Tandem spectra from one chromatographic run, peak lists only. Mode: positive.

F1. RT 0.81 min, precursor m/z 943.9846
m/z 167.0668 : 21 / 176.8510 : 6 / 239.1252 : 25 / 340.0056 : 26 / 340.1084 : 25 / 622.0339 : 24 / 758.9603 : 15 / 770.2324 : 24 / 833.8665 : 11 / 840.4006 : 13 / 875.7679 : 10 / 943.9967 : 100.

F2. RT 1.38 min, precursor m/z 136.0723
m/z 91.0576 : 25 / 136.0721 : 100.

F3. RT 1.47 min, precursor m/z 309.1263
m/z 127.0742 : 20 / 271.9104 : 16 / 281.8915 : 22 / 287.0574 : 18 / 291.1614 : 13 / 292.1631 : 15 / 307.2156 : 6 / 309.1297 : 100.

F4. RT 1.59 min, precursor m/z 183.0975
m/z 97.9683 : 15 / 109.0597 : 19 / 113.9635 : 18 / 114.9158 : 8 / 139.0840 : 21 / 141.9585 : 14 / 159.9224 : 10 / 159.9677 : 33 / 159.9980 : 24 / 163.9416 : 14 / 165.0655 : 21 / 165.0860 : 21 / 173.2156 : 9 / 176.0685 : 21 / 177.9801 : 24 / 178.9792 : 18 / 181.0125 : 24 / 181.0580 : 19 / 183.0968 : 100.

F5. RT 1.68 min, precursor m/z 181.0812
m/z 84.9440 : 19 / 128.9713 : 20 / 141.9567 : 43 / 144.9815 : 22 / 159.9668 : 76 / 161.9839 : 21 / 163.9695 : 10 / 169.0369 : 21 / 177.9761 : 23 / 181.0829 : 100.

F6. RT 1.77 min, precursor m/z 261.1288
m/z 194.9599 : 6 / 200.9221 : 11 / 239.9454 : 7 / 242.0508 : 6 / 243.2296 : 8 / 247.0993 : 7 / 257.9791 : 7 / 259.0133 : 4 / 261.1318 : 100.

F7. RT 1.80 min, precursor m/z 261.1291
m/z 83.0531 : 17 / 128.0794 : 10 / 132.9847 : 11 / 140.0013 : 21 / 155.0738 : 12 / 157.0865 : 6 / 168.0956 : 13 / 179.0003 : 9 / 179.0723 : 12 / 207.0800 : 19 / 221.0228 : 22 / 237.9536 : 15 / 243.0494 : 16 / 244.9065 : 17 / 261.1292 : 100.

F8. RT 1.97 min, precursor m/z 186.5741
m/z 83.0828 : 41 / 95.0820 : 25 / 96.0515 : 25 / 97.9895 : 20 / 104.0091 : 23 / 111.0795 : 13 / 124.0054 : 17 / 139.0186 : 22 / 139.0458 : 24 / 139.9961 : 20 / 141.9658 : 10 / 142.0132 : 17 / 152.0526 : 25 / 154.0482 : 23 / 157.0548 : 46 / 158.0111 : 23 / 160.0047 : 21 / 161.0367 : 26 / 162.9783 : 17 / 165.0439 : 24 / 166.0593 : 100 / 166.9068 : 7 / 167.0535 : 25 / 171.0982 : 20 / 175.0667 : 81 / 178.0391 : 18 / 184.0761 : 26 / 185.0296 : 19.

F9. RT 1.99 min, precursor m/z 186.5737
m/z 83.0835 : 29 / 86.9489 : 25 / 96.0869 : 29 / 107.9724 : 26 / 109.0574 : 23 / 124.0125 : 26 / 125.0481 : 24 / 127.0492 : 31 / 134.0524 : 30 / 140.0036 : 28 / 142.0188 : 27 / 143.9675 : 46 / 145.9854 : 25 / 148.0717 : 32 / 152.0653 : 33 / 157.0596 : 100 / 160.0268 : 53 / 166.0629 : 98 / 167.0573 : 31 / 168.0568 : 29 / 169.0211 : 30 / 169.0626 : 27 / 169.0859 : 63 / 172.9978 : 27 / 173.9867 : 21 / 175.0675 : 90 / 176.0232 : 38 / 178.0715 : 31 / 182.0102 : 25 / 184.0741 : 56 / 185.0224 : 79.

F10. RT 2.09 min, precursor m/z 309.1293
m/z 140.0674 : 14 / 162.0448 : 15 / 182.0051 : 15 / 234.9558 : 26 / 249.0410 : 14 / 249.1447 : 20 / 264.9702 : 15 / 269.9304 : 24 / 286.8885 : 20 / 291.1000 : 14 / 298.9984 : 31 / 307.1524 : 18 / 309.1302 : 100.

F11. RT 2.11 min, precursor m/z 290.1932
m/z 85.0275 : 46 / 117.0843 : 18 / 136.0917 : 12 / 137.0599 : 26 / 139.0276 : 19 / 145.0919 : 19 / 157.0168 : 11 / 161.0425 : 16 / 165.0596 : 19 / 199.0635 : 18 / 201.0634 : 21 / 203.0818 : 14 / 204.1247 : 9 / 245.1436 : 12 / 255.1371 : 29 / 261.0205 : 18 / 273.1629 : 18 / 290.1974 : 100.

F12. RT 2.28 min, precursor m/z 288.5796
m/z 97.0322 : 19 / 113.0553 : 11 / 150.9722 : 15 / 153.0518 : 11 / 165.1344 : 12 / 166.9899 : 13 / 167.0696 : 12 / 170.0585 : 14 / 185.0823 : 37 / 186.0845 : 13 / 197.0147 : 11 / 203.0363 : 22 / 205.1217 : 15 / 208.0527 : 22 / 223.0559 : 38 / 230.1211 : 10 / 231.0313 : 23 / 232.0556 : 34 / 239.0055 : 11 / 241.0573 : 19 / 243.0495 : 13 / 243.0868 : 13 / 255.0415 : 17 / 257.0396 : 14 / 258.9781 : 13 / 259.0698 : 24 / 261.0557 : 18 / 267.0456 : 13 / 268.0682 : 100 / 269.0703 : 18 / 270.9848 : 15 / 271.0373 : 13 / 272.1170 : 17 / 273.0278 : 15 / 273.1923 : 16 / 277.0730 : 27.

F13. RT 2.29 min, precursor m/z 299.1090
m/z 101.1174 : 19 / 142.9981 : 18 / 143.1076 : 23 / 153.0542 : 17 / 158.9993 : 25 / 179.0244 : 21 / 181.0820 : 21 / 183.0017 : 20 / 184.0013 : 23 / 184.0797 : 24 / 185.0387 : 18 / 185.0771 : 23 / 187.0230 : 18 / 194.0573 : 23 / 206.1097 : 21 / 211.0509 : 17 / 214.0443 : 18 / 219.0183 : 18 / 221.1354 : 19 / 223.0555 : 24 / 223.9965 : 19 / 232.0571 : 19 / 235.0565 : 28 / 243.0123 : 20 / 251.0910 : 33 / 259.0675 : 100 / 261.0203 : 22 / 262.0518 : 20 / 268.0728 : 44 / 268.1728 : 22 / 269.0805 : 28 / 270.0611 : 20 / 277.0738 : 37 / 277.1532 : 20 / 295.0513 : 18 / 297.0764 : 18.

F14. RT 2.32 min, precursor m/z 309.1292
m/z 90.9740 : 12 / 95.0843 : 17 / 111.0862 : 18 / 137.0714 : 12 / 162.0219 : 14 / 180.0356 : 20 / 181.0471 : 7 / 185.0563 : 9 / 185.0807 : 14 / 188.9807 : 8 / 225.1006 : 9 / 230.0092 : 15 / 235.0930 : 16 / 246.1141 : 12 / 249.1036 : 9 / 250.0443 : 21 / 253.0987 : 7 / 257.0043 : 12 / 277.9427 : 14 / 281.0891 : 16 / 290.8959 : 9 / 292.1028 : 12 / 295.9172 : 16 / 297.0110 : 16 / 307.1266 : 20 / 309.1310 : 100.

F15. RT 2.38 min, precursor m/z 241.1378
m/z 113.0531 : 21 / 119.0902 : 14 / 135.0781 : 8 / 139.0744 : 13 / 145.0485 : 18 / 181.0845 : 12 / 187.0609 : 10 / 187.1100 : 19 / 192.9684 : 16 / 197.1257 : 16 / 223.1030 : 17 / 225.1124 : 16 / 235.0715 : 12 / 241.1408 : 100.

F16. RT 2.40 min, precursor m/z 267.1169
m/z 100.0449 : 22 / 115.1122 : 9 / 189.1216 : 23 / 209.1112 : 13 / 212.0618 : 9 / 231.0435 : 25 / 248.1272 : 17 / 250.1043 : 16 / 250.9301 : 18 / 251.1320 : 11 / 254.2344 : 4 / 261.0976 : 15 / 265.1258 : 8 / 267.1207 : 100.

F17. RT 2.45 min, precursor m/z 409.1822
m/z 101.0611 : 14 / 125.8666 : 3 / 151.0795 : 12 / 181.0709 : 13 / 184.0739 : 9 / 193.0539 : 8 / 195.0374 : 17 / 227.0585 : 12 / 229.1187 : 15 / 235.1414 : 12 / 238.1007 : 10 / 265.0506 : 13 / 268.0809 : 12 / 270.0834 : 12 / 277.1195 : 15 / 292.0956 : 7 / 295.1430 : 15 / 308.1263 : 13 / 321.1499 : 11 / 323.1336 : 15 / 336.8620 : 10 / 337.0338 : 12 / 344.9661 : 3 / 346.9515 : 13 / 348.8607 : 12 / 355.8324 : 3 / 371.0405 : 16 / 381.0735 : 7 / 386.9155 : 20 / 388.9158 : 15 / 393.1927 : 13 / 404.7079 : 4 / 407.1835 : 13 / 409.1848 : 100.

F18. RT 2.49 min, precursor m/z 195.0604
m/z 158.9691 : 8 / 160.0355 : 8 / 170.9738 : 4 / 176.9794 : 16 / 177.9759 : 6 / 178.9821 : 6 / 183.0893 : 8 / 195.0632 : 100.

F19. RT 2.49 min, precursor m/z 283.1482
m/z 96.9145 : 5 / 105.0193 : 4 / 123.1138 : 7 / 151.0381 : 6 / 165.0857 : 8 / 174.0052 : 4 / 186.1143 : 6 / 201.1055 : 8 / 240.1736 : 6 / 241.0355 : 5 / 241.1097 : 4 / 244.0283 : 5 / 255.0859 : 6 / 259.0259 : 7 / 259.0644 : 7 / 263.0672 : 7 / 264.9732 : 3 / 265.1466 : 3 / 266.1415 : 5 / 267.1138 : 5 / 267.1528 : 4 / 268.0683 : 6 / 281.1391 : 8 / 283.1515 : 100.

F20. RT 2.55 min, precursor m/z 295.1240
m/z 93.0408 : 8 / 121.0433 : 12 / 125.1017 : 7 / 139.0510 : 8 / 140.0508 : 9 / 153.1331 : 8 / 192.0953 : 10 / 208.1302 : 8 / 212.0791 : 9 / 214.0966 : 12 / 226.0787 : 10 / 227.0739 : 12 / 242.1096 : 10 / 249.0345 : 12 / 251.1446 : 7 / 255.8595 : 2 / 276.0899 : 8 / 276.1230 : 8 / 277.1182 : 9 / 281.1359 : 10 / 284.1256 : 8 / 295.1280 : 100.

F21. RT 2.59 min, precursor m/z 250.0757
m/z 87.0530 : 11 / 98.9721 : 17 / 107.0482 : 28 / 112.9918 : 20 / 133.0537 : 15 / 135.0504 : 16 / 141.0898 : 16 / 143.0052 : 21 / 163.0490 : 24 / 168.9307 : 14 / 170.9765 : 13 / 171.0000 : 11 / 172.9980 : 18 / 183.0894 : 14 / 184.0526 : 12 / 185.0052 : 14 / 193.0609 : 33 / 194.0129 : 22 / 194.0739 : 30 / 195.0573 : 15 / 200.9955 : 18 / 203.0363 : 15 / 209.0795 : 13 / 219.0172 : 22 / 221.0466 : 11 / 223.0633 : 18 / 226.9689 : 12 / 231.0212 : 15 / 231.0555 : 11 / 233.0486 : 14 / 237.0274 : 20 / 238.0981 : 12 / 239.0640 : 12 / 241.7813 : 18 / 247.0836 : 12 / 250.0775 : 100.

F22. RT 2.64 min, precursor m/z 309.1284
m/z 98.9760 : 12 / 123.0541 : 15 / 124.0347 : 15 / 151.0479 : 16 / 161.0574 : 8 / 177.0048 : 14 / 191.0780 : 19 / 195.0154 : 19 / 202.0272 : 12 / 223.0971 : 22 / 234.0711 : 9 / 237.1002 : 21 / 245.0996 : 19 / 250.8636 : 14 / 263.0026 : 7 / 265.0963 : 17 / 268.2965 : 17 / 273.1262 : 6 / 277.0403 : 13 / 281.0255 : 15 / 286.0926 : 18 / 287.0399 : 18 / 291.1234 : 18 / 291.8782 : 3 / 293.2066 : 14 / 294.1383 : 14 / 295.0818 : 21 / 297.1447 : 12 / 303.9426 : 18 / 307.0369 : 12 / 307.1218 : 34 / 309.1296 : 100.

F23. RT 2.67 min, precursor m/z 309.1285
m/z 159.0797 : 10 / 160.1086 : 19 / 167.0233 : 14 / 169.0549 : 15 / 174.0315 : 13 / 181.0431 : 17 / 183.0974 : 9 / 197.0118 : 10 / 202.1094 : 10 / 205.0503 : 14 / 220.0882 : 12 / 233.1216 : 12 / 234.0838 : 10 / 248.0392 : 6 / 251.1098 : 15 / 252.0986 : 13 / 268.7633 : 12 / 270.0741 : 17 / 274.1081 : 16 / 293.1079 : 17 / 299.0946 : 22 / 307.1254 : 11 / 307.1628 : 7 / 309.1313 : 100.

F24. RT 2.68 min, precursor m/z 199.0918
m/z 140.9220 : 4 / 142.0614 : 19 / 154.0242 : 12 / 154.0984 : 25 / 174.9840 : 12 / 181.0795 : 8 / 189.9815 : 14 / 190.0584 : 6 / 199.0911 : 100.

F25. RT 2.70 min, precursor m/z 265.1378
m/z 88.0537 : 6 / 95.0842 : 5 / 99.0297 : 5 / 99.0594 : 6 / 99.0773 : 6 / 105.0398 : 6 / 110.9730 : 5 / 113.0830 : 5 / 123.0874 : 7 / 124.9615 : 9 / 133.1089 : 7 / 145.0416 : 6 / 145.0703 : 8 / 163.0122 : 5 / 167.0801 : 6 / 167.1110 : 6 / 181.0634 : 6 / 191.1527 : 6 / 195.0602 : 5 / 207.0985 : 25 / 208.1061 : 6 / 209.0509 : 6 / 217.0442 : 6 / 221.1534 : 7 / 221.1741 : 6 / 231.1338 : 14 / 237.0853 : 6 / 239.0734 : 9 / 246.0550 : 8 / 247.1558 : 7 / 249.1078 : 7 / 249.1500 : 7 / 249.1982 : 6 / 252.0704 : 5 / 263.1241 : 11 / 265.1408 : 100.

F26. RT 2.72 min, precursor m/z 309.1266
m/z 149.0967 : 12 / 160.9898 : 15 / 170.0174 : 19 / 184.1693 : 4 / 207.0978 : 14 / 207.9987 : 25 / 212.9420 : 15 / 221.0916 : 17 / 227.0146 : 19 / 255.2108 : 8 / 256.0801 : 4 / 282.0457 : 13 / 291.2332 : 15 / 298.0803 : 16 / 303.0451 : 13 / 307.1482 : 18 / 307.2195 : 6 / 309.1311 : 100.

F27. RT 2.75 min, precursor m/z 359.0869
m/z 85.0303 : 19 / 128.0458 : 27 / 179.1018 : 22 / 181.0482 : 100 / 181.0848 : 16 / 182.0562 : 18 / 189.0937 : 21 / 190.0611 : 20 / 199.0607 : 21 / 199.1028 : 17 / 209.0854 : 21 / 210.9555 : 19 / 227.1252 : 22 / 228.0685 : 34 / 229.0742 : 19 / 253.0325 : 17 / 259.0886 : 25 / 265.0384 : 26 / 266.0963 : 33 / 269.0085 : 18 / 275.0620 : 22 / 280.1086 : 23 / 281.0794 : 28 / 282.9824 : 17 / 300.0393 : 31 / 300.1532 : 26 / 310.0388 : 21 / 319.7569 : 16 / 320.1024 : 81 / 325.0869 : 19 / 325.2142 : 25 / 327.0880 : 17 / 340.1422 : 29 / 343.1017 : 19 / 357.2261 : 23 / 357.2774 : 19.

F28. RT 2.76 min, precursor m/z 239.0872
m/z 107.0845 : 14 / 123.0431 : 15 / 163.0756 : 9 / 176.0788 : 14 / 191.1001 : 12 / 193.1123 : 10 / 197.1544 : 10 / 199.1756 : 7 / 209.0160 : 13 / 220.0984 : 15 / 224.0262 : 10 / 237.2016 : 15 / 239.0881 : 100.

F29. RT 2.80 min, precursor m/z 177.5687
m/z 83.0602 : 16 / 110.9182 : 12 / 111.0547 : 14 / 111.0800 : 100 / 111.1092 : 10 / 113.0891 : 12 / 115.9984 : 12 / 121.9915 : 9 / 124.0058 : 10 / 130.1158 : 6 / 134.0523 : 12 / 141.0872 : 12 / 147.0436 : 10 / 152.9825 : 8 / 155.0389 : 11 / 157.0251 : 13 / 157.0564 : 12 / 158.0463 : 15 / 159.9598 : 11 / 160.0052 : 7 / 160.0341 : 10 / 166.0650 : 30 / 171.0310 : 15 / 173.0135 : 11 / 175.0153 : 6 / 175.0411 : 17 / 175.9888 : 13.

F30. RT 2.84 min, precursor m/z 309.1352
m/z 124.0481 : 28 / 135.0851 : 25 / 145.1014 : 24 / 147.1186 : 13 / 151.0774 : 13 / 157.0242 : 33 / 165.0013 : 36 / 165.0602 : 14 / 175.1604 : 19 / 193.1207 : 19 / 200.0986 : 29 / 202.1122 : 15 / 207.0858 : 13 / 211.0942 : 20 / 217.8868 : 5 / 225.1126 : 19 / 229.0860 : 10 / 234.0865 : 15 / 237.0759 : 26 / 241.1032 : 49 / 246.8958 : 11 / 255.0447 : 23 / 279.0961 : 9 / 281.1459 : 30 / 289.1494 : 20 / 289.9864 : 16 / 291.1542 : 12 / 292.2188 : 13 / 292.9137 : 16 / 293.1728 : 17 / 307.1486 : 41 / 307.1532 : 19 / 307.2466 : 19 / 309.1357 : 100.

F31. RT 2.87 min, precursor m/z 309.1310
m/z 97.0637 : 16 / 139.0981 : 7 / 170.9923 : 6 / 181.0285 : 11 / 181.0492 : 61 / 181.9837 : 11 / 182.0293 : 8 / 182.0562 : 12 / 190.9820 : 15 / 196.9478 : 13 / 201.8775 : 10 / 203.1103 : 12 / 217.0853 : 18 / 234.0989 : 11 / 237.0324 : 23 / 241.0976 : 8 / 245.0127 : 12 / 249.2013 : 10 / 253.0388 : 11 / 255.0449 : 16 / 255.1244 : 16 / 260.9176 : 12 / 273.0247 : 6 / 277.0659 : 13 / 286.0700 : 12 / 287.0640 : 17 / 288.1042 : 13 / 289.1395 : 13 / 293.2108 : 11 / 294.9899 : 7 / 295.1165 : 13 / 299.0777 : 11 / 307.1538 : 30 / 309.1324 : 100.

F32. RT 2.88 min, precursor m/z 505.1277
m/z 137.0597 : 6 / 163.0349 : 5 / 181.0501 : 14 / 192.0373 : 5 / 193.1455 : 6 / 196.1490 : 5 / 203.0220 : 5 / 209.1492 : 7 / 221.0820 : 4 / 225.0707 : 5 / 237.0206 : 6 / 249.1162 : 5 / 265.1386 : 9 / 267.1562 : 5 / 271.0896 : 6 / 273.0342 : 5 / 283.8135 : 4 / 292.1642 : 7 / 303.1239 : 7 / 315.0166 : 5 / 323.1187 : 5 / 331.1231 : 5 / 349.0863 : 6 / 365.0764 : 4 / 371.1999 : 5 / 372.2351 : 5 / 421.0601 : 5 / 441.1084 : 5 / 445.1245 : 4 / 465.6796 : 5 / 492.1088 : 5 / 497.1847 : 6 / 502.1028 : 6 / 502.1300 : 6 / 503.1244 : 5 / 505.1316 : 100.

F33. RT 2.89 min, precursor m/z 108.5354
m/z 87.0028 : 60 / 88.0237 : 100 / 96.0081 : 67 / 101.0393 : 43.

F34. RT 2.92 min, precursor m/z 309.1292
m/z 144.0119 : 11 / 151.0528 : 11 / 167.0000 : 13 / 181.0819 : 15 / 187.1073 : 5 / 201.0123 : 13 / 215.9743 : 11 / 227.0618 : 13 / 232.9999 : 12 / 245.1464 : 11 / 251.1098 : 17 / 252.8674 : 14 / 254.0088 : 11 / 257.0905 : 15 / 258.8657 : 15 / 261.0234 : 13 / 267.0747 : 15 / 272.1201 : 13 / 286.0657 : 15 / 289.1425 : 15 / 290.0880 : 11 / 291.1266 : 18 / 295.0853 : 15 / 307.1068 : 10 / 307.1472 : 40 / 309.1303 : 100.

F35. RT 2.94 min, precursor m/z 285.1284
m/z 119.0881 : 92 / 131.0694 : 56 / 143.0694 : 74 / 161.0903 : 62 / 170.0896 : 46 / 173.0110 : 44 / 180.9881 : 56 / 181.0551 : 67 / 189.1203 : 74 / 195.0516 : 15 / 208.1187 : 54 / 211.0971 : 54 / 227.1309 : 62 / 228.9955 : 49 / 234.0742 : 100 / 239.1378 : 41 / 245.0654 : 54 / 247.0397 : 49 / 255.0891 : 62 / 266.0701 : 77 / 266.1285 : 46 / 269.0703 : 49 / 283.0156 : 82.

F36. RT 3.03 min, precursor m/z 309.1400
m/z 86.0598 : 15 / 96.0869 : 11 / 99.0830 : 11 / 113.0599 : 14 / 117.0883 : 12 / 125.0948 : 15 / 137.1109 : 12 / 139.0490 : 16 / 155.1009 : 12 / 170.9789 : 12 / 193.1232 : 12 / 202.1233 : 11 / 211.1345 : 13 / 213.0748 : 13 / 215.0211 : 12 / 215.1379 : 16 / 219.0935 : 14 / 220.0466 : 12 / 223.0732 : 15 / 235.1264 : 12 / 237.0909 : 12 / 239.0637 : 12 / 245.0340 : 14 / 248.1770 : 16 / 250.0472 : 16 / 273.8836 : 12 / 286.0857 : 17 / 290.1455 : 12 / 291.1290 : 18 / 291.1425 : 12 / 291.1501 : 15 / 292.1674 : 20 / 293.1724 : 11 / 307.1136 : 12 / 307.1487 : 29 / 309.1373 : 100.

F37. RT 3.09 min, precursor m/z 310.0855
m/z 81.0327 : 32 / 109.0302 : 39 / 111.9820 : 43 / 117.0883 : 43 / 118.0643 : 42 / 141.0043 : 41 / 142.0349 : 35 / 167.0690 : 100 / 168.0825 : 46 / 169.0857 : 45 / 172.0037 : 32 / 173.0579 : 38 / 173.1286 : 38 / 181.0816 : 46 / 185.1292 : 36 / 193.0871 : 43 / 202.0836 : 32 / 205.0842 : 36 / 206.9880 : 36 / 215.0619 : 38 / 219.0138 : 32 / 231.1641 : 35 / 237.0632 : 54 / 251.1094 : 36 / 253.1522 : 32 / 257.0167 : 39 / 267.1004 : 35 / 268.9555 : 36 / 278.0386 : 36 / 278.1382 : 48 / 281.1387 : 43 / 291.0857 : 43 / 292.1536 : 51 / 293.0744 : 65 / 293.1727 : 41 / 310.0881 : 83.

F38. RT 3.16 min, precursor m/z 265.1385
m/z 95.0454 : 13 / 151.0870 : 22 / 164.0586 : 16 / 173.0554 : 17 / 189.1284 : 16 / 192.1178 : 16 / 205.0929 : 8 / 207.1371 : 16 / 209.1160 : 41 / 215.0241 : 17 / 215.0649 : 22 / 219.0110 : 17 / 220.8036 : 11 / 224.0260 : 15 / 235.1050 : 18 / 243.0213 : 14 / 245.0746 : 25 / 247.0927 : 11 / 249.1494 : 9 / 265.1396 : 100.

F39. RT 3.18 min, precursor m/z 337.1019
m/z 85.0705 : 3 / 86.0951 : 3 / 97.0262 : 3 / 101.0592 : 3 / 107.0369 : 3 / 121.0628 : 3 / 135.0363 : 3 / 147.0725 : 3 / 149.0572 : 3 / 157.0614 : 3 / 174.1364 : 3 / 177.0921 : 4 / 191.0613 : 5 / 206.0894 : 3 / 207.0138 : 3 / 239.1221 : 3 / 248.1133 : 4 / 249.1127 : 4 / 253.1333 : 3 / 259.0898 : 7 / 262.9507 : 3 / 268.0981 : 3 / 277.2025 : 3 / 278.1350 : 3 / 290.0097 : 3 / 290.1047 : 3 / 292.0515 : 3 / 299.0443 : 3 / 299.1596 : 3 / 302.0634 : 3 / 303.1570 : 3 / 315.0798 : 3 / 317.0731 : 3 / 321.1322 : 3 / 335.1801 : 8 / 337.1044 : 100.

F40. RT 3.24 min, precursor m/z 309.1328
m/z 135.1196 : 12 / 137.0898 : 7 / 151.0404 : 12 / 155.1727 : 2 / 193.1618 : 12 / 223.0016 : 11 / 231.1822 : 10 / 245.0775 : 9 / 247.1270 : 10 / 252.0001 : 9 / 256.1458 : 8 / 276.1623 : 18 / 289.9384 : 13 / 291.1331 : 11 / 291.2023 : 9 / 293.1347 : 7 / 307.0576 : 10 / 307.1099 : 7 / 307.1448 : 11 / 307.1900 : 9 / 309.1293 : 100.

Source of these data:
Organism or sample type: Homo sapiens
Mass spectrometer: maXis
Sample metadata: material: skin swab, armpit; time: Week 5; clinical group: healthy; method: reverse phase C18, positive ESI, Maxis Impact II
Study: Lululemon clothes study
